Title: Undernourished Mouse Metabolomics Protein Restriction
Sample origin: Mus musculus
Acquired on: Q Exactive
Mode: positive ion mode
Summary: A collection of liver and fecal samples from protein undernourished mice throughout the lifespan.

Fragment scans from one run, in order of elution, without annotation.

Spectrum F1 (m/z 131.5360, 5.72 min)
(86.0979, 10000), (88.0057, 5732), (97.0112, 2236), (115.9658, 805), (69.0710, 663),
(116.9740, 326), (79.0003, 273)

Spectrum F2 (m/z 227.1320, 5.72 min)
(209.1570, 10000), (123.0827, 4443), (169.0887, 2302), (121.1031, 1915), (57.0711, 1888),
(81.0713, 1190), (109.0667, 1121), (107.0874, 983), (135.0829, 885), (153.0934, 847)

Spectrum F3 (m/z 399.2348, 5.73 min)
(168.1048, 10000), (108.0826, 7197), (107.0510, 6719), (274.1483, 5137), (293.1906, 3679),
(399.2340, 3354), (150.0938, 2837), (214.1261, 1987), (275.1795, 1572), (83.0869, 1543)

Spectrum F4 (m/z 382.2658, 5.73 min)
(382.2649, 10000), (85.0299, 8467), (232.1217, 4583), (60.0820, 2668), (95.0872, 1357),
(81.0713, 1299), (91.0560, 1131), (67.0554, 1114), (119.0877, 980), (79.0557, 953)

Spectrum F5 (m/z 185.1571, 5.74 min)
(117.9818, 10000), (116.9740, 9482), (123.1190, 6187), (114.9582, 3870), (69.0712, 2529),
(85.0662, 2301), (109.1031, 2284), (115.9659, 2125), (132.9688, 1609), (161.9724, 1595)

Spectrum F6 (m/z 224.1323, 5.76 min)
(224.1318, 10000), (93.0715, 6616), (165.0575, 4072), (121.0669, 2159), (79.0556, 1963),
(91.0557, 1649), (58.0663, 1313), (60.0820, 918), (119.0513, 670), (113.9657, 668)

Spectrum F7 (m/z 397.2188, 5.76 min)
(272.1325, 10000), (83.0870, 1287), (397.2181, 1158), (55.0554, 1022), (126.0933, 796),
(212.1104, 702), (198.0948, 357), (107.0509, 330), (254.1208, 286), (150.0937, 282)

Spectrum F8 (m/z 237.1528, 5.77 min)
(179.1097, 10000), (137.0984, 4868), (159.1196, 3210), (123.0824, 3203), (177.1307, 1794),
(161.0991, 1758), (119.0878, 1448), (135.1190, 1257), (95.0871, 1132), (144.0957, 1022)

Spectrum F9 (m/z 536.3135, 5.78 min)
(536.3115, 10000), (133.0342, 8604), (87.0277, 2871), (61.0119, 2046), (386.2773, 1362),
(404.2878, 1033), (451.2351, 854), (85.0297, 767), (105.0724, 764), (105.0386, 708)

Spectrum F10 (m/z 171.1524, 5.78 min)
(72.0456, 10000), (171.1520, 9517), (89.0724, 7563), (83.0869, 3184), (55.0555, 1919),
(111.0824, 585), (130.9681, 499), (113.8420, 380), (113.0971, 372), (57.0132, 298)

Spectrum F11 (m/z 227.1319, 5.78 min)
(209.1571, 10000), (123.0826, 5142), (57.0712, 1810), (121.1036, 1697), (153.0940, 1492),
(169.0895, 1471), (135.0830, 1405), (109.0666, 1290), (100.9688, 1234), (149.0992, 1042)

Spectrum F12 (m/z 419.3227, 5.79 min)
(71.0868, 10000), (149.0261, 8999), (85.1027, 5767), (57.0711, 4702), (119.0511, 1311),
(95.0871, 837), (127.1507, 793), (395.6930, 609), (245.0779, 589)
